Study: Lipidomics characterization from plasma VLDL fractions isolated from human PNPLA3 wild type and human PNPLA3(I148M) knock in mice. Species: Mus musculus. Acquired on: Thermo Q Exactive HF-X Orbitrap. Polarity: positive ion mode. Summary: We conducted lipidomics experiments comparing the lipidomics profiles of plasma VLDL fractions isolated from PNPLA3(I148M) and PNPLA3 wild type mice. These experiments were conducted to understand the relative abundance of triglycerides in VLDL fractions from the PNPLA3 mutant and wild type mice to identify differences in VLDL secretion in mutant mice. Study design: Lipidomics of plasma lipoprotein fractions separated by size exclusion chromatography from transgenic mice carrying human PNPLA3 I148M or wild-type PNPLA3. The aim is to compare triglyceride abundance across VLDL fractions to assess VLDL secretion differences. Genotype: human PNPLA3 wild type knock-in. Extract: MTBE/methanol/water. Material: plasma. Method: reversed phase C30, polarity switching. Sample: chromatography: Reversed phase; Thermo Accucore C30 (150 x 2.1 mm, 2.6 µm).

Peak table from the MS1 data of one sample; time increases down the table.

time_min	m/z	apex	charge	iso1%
12.18	825.5424	7.4e5	2	85
12.18	227.1139	5.0e5	-	-
12.20	850.6060	7.1e5	1	85
12.20	819.0628	5.0e5	-	-
12.21	831.5631	7.8e5	-	-
12.21	896.5400	5.6e5	-	-
12.21	480.7909	3.8e5	-	-
12.21	522.5077	3.4e5	-	-
12.23	707.5427	7.6e5	-	-
12.23	704.6583	6.3e5	-	-
12.23	807.9958	3.5e5	-	-
12.24	700.6371	3.2e5	-	-
12.26	776.5802	8.3e5	1	52
12.26	860.7636	7.5e5	-	-
12.26	746.6973	7.1e5	-	-
12.26	744.6996	5.5e5	-	-
12.26	875.7559	3.5e5	-	-
12.26	208.3982	3.2e5	-	-
12.26	423.3451	2.7e5	-	-
12.27	556.5301	5.2e5	-	-
12.27	758.5620	3.8e5	-	-
12.27	333.1879	3.3e5	-	-
12.27	772.5775	3.2e5	-	-
12.27	229.1993	2.7e5	-	-
12.27	663.6406	2.6e5	-	-
12.28	208.1416	8.0e5	-	-
12.28	208.1478	5.9e5	-	-
12.28	755.6779	5.3e5	-	-
12.28	761.6881	4.1e5	-	-
12.28	208.3927	3.9e5	-	-
12.28	408.3682	3.7e5	-	-
12.28	549.5359	3.2e5	-	-
12.28	686.6631	3.1e5	-	-
12.28	666.6066	2.7e5	-	-
12.28	336.3258	2.4e5	-	-
12.30	798.7195	2.8e5	-	-
12.30	749.7242	2.7e5	-	-
12.30	303.1796	2.4e5	-	-
12.31	683.6094	8.9e5	1	53
12.31	409.3125	4.1e5	-	-
12.31	686.5932	4.1e5	-	-
12.31	352.3208	3.9e5	-	-
12.31	474.3902	3.7e5	-	-
12.31	255.1564	3.6e5	-	-
12.31	337.1601	3.1e5	-	-
12.31	393.3200	3.0e5	-	-
12.31	304.2492	2.5e5	-	-
12.31	255.0748	1.7e5	-	-
12.33	265.0907	5.6e5	-	-
12.33	445.3676	5.5e5	-	-
12.33	283.0802	5.5e5	-	-
12.33	240.1147	5.3e5	-	-
12.33	255.0852	4.7e5	-	-
12.33	315.1772	4.1e5	-	-
12.33	268.1021	3.9e5	-	-
12.33	376.3186	3.9e5	-	-
12.33	331.1722	3.6e5	-	-
12.33	746.5624	3.2e5	-	-
12.34	303.1174	6.7e5	-	-
12.34	208.1192	5.7e5	-	-
12.34	209.1395	4.7e5	-	-
12.34	339.1385	4.7e5	-	-
12.34	275.1231	3.7e5	-	-
12.34	237.1708	3.6e5	-	-
12.34	218.1328	3.4e5	-	-
12.34	331.1124	3.4e5	-	-
12.34	281.1356	3.2e5	-	-
12.34	288.2532	3.1e5	-	-
12.34	505.5092	2.9e5	-	-
12.34	266.1726	2.8e5	-	-
12.34	277.1281	2.5e5	-	-
12.34	207.1239	2.3e5	-	-
12.36	223.1551	7.2e5	-	-
12.36	429.3726	5.5e5	-	-
12.36	689.6419	5.4e5	-	-
12.36	204.0979	5.4e5	-	-
12.36	360.3235	5.0e5	-	-
12.36	386.3780	4.8e5	-	-
12.36	237.0959	4.8e5	-	-
12.36	681.5794	4.8e5	-	-
12.36	281.1219	4.5e5	-	-
12.36	355.2818	3.8e5	-	-
12.36	710.6164	3.8e5	-	-
12.36	236.1869	3.7e5	-	-
12.36	231.1450	3.6e5	-	-
12.36	215.1138	3.2e5	-	-
12.36	223.1177	2.7e5	-	-
12.36	311.1440	2.5e5	-	-
12.36	285.1671	2.3e5	-	-
12.36	204.1174	1.8e5	-	-
12.37	213.1346	6.9e5	-	-
12.37	269.0646	6.5e5	-	-
12.37	353.1544	5.7e5	-	-
12.37	381.1492	5.0e5	-	-
12.37	780.5141	4.2e5	-	-
12.37	354.3365	3.5e5	-	-
12.37	211.1328	3.4e5	-	-
12.37	736.6354	3.3e5	-	-
12.37	517.2567	3.3e5	-	-
12.37	221.1396	3.2e5	-	-
12.37	362.1511	3.1e5	-	-
12.37	256.1755	3.0e5	-	-
12.37	325.1610	2.9e5	-	-
12.37	494.4763	2.9e5	-	-
12.37	233.0786	2.8e5	-	-
12.37	310.1122	2.6e5	-	-
12.37	323.1447	2.5e5	-	-
12.37	341.1929	2.5e5	-	-
12.37	213.0982	1.9e5	-	-
12.39	521.5043	8.0e5	-	-
12.39	279.1064	5.8e5	-	-
12.39	285.1307	4.4e5	-	-
12.39	346.3333	4.2e5	-	-
12.39	299.1826	4.0e5	-	-
12.39	251.1498	3.3e5	-	-
12.39	792.5532	3.3e5	-	-
12.39	209.1536	3.3e5	-	-
12.39	339.3450	3.2e5	-	-
12.39	637.6247	3.2e5	-	-
12.39	333.2996	3.2e5	-	-
12.39	276.1066	3.1e5	-	-
12.39	241.1657	3.0e5	-	-
12.39	214.1298	2.9e5	-	-
12.39	680.5777	2.7e5	-	-
12.39	367.1704	2.6e5	-	-
12.39	415.2113	2.6e5	-	-
12.39	272.1548	2.5e5	-	-
12.39	310.2353	2.4e5	-	-
12.39	271.2267	2.3e5	-	-
12.39	423.3449	2.3e5	-	-
12.39	227.1866	2.0e5	-	-
12.39	437.3598	2.0e5	-	-
12.39	477.4780	2.0e5	-	-
12.39	215.0791	1.9e5	-	-
12.39	244.1656	1.9e5	-	-
12.40	251.1113	7.1e5	-	-
12.40	209.1012	5.9e5	-	-
12.40	273.1669	4.6e5	-	-
12.40	223.0698	4.5e5	-	-
12.40	763.5368	4.0e5	-	-
12.40	734.5144	3.9e5	-	-
12.40	786.5259	3.6e5	-	-
12.40	659.6024	2.4e5	-	-
12.40	299.2585	2.3e5	-	-
12.40	700.6372	1.7e5	-	-
12.40	221.1759	1.7e5	-	-
12.42	227.1501	4.1e5	-	-
12.42	332.1491	3.4e5	-	-
12.42	241.2022	2.6e5	-	-
12.43	739.6007	8.6e5	1	61
12.43	327.2504	7.7e5	-	-
12.43	365.1359	5.2e5	-	-
12.43	226.1742	4.1e5	-	-
12.43	760.6704	3.8e5	-	-
12.43	814.7153	3.3e5	-	-
12.43	323.2984	3.2e5	-	-
12.43	615.4878	2.8e5	-	-
12.43	661.5276	2.5e5	-	-
12.43	282.1173	2.4e5	-	-
12.43	230.1239	2.4e5	-	-
12.43	226.1913	2.3e5	-	-
12.43	243.1452	2.2e5	-	-
12.43	297.1220	1.7e5	-	-
12.45	337.1044	8.0e5	-	-
12.45	679.5756	7.1e5	-	-
12.45	217.1046	6.9e5	-	-
12.45	250.1777	6.1e5	-	-
12.45	721.5864	5.7e5	1	37
12.45	754.5363	5.4e5	-	-
12.45	215.1255	4.8e5	-	-
12.45	211.1917	4.8e5	-	-
12.45	253.1407	3.5e5	-	-
12.45	796.5851	3.5e5	-	-
12.45	299.1098	3.2e5	-	-
12.45	786.6847	3.0e5	-	-
12.45	413.2660	3.0e5	-	-
12.45	293.2333	3.0e5	-	-
12.45	725.6885	2.9e5	-	-
12.45	350.2664	2.9e5	-	-
12.45	213.1961	2.8e5	-	-
12.45	279.2178	2.7e5	-	-
12.45	205.1448	2.6e5	-	-
12.45	229.1546	2.5e5	-	-
12.45	551.2411	2.5e5	-	-
12.45	276.1190	2.3e5	-	-
12.45	207.1602	2.3e5	-	-
12.45	213.1098	2.2e5	-	-
12.45	327.1774	2.2e5	-	-
12.45	237.1340	2.0e5	-	-
12.45	309.2279	1.9e5	-	-
12.45	446.3714	1.7e5	-	-
12.45	229.1658	1.6e5	-	-
12.45	754.7233	1.6e5	-	-
12.45	663.6399	1.5e5	-	-
12.46	300.2017	3.1e5	-	-
12.46	371.2769	2.9e5	-	-
12.46	281.1970	2.9e5	-	-
12.46	748.5289	2.8e5	-	-
12.46	227.1003	2.0e5	-	-
12.46	785.6873	2.0e5	-	-
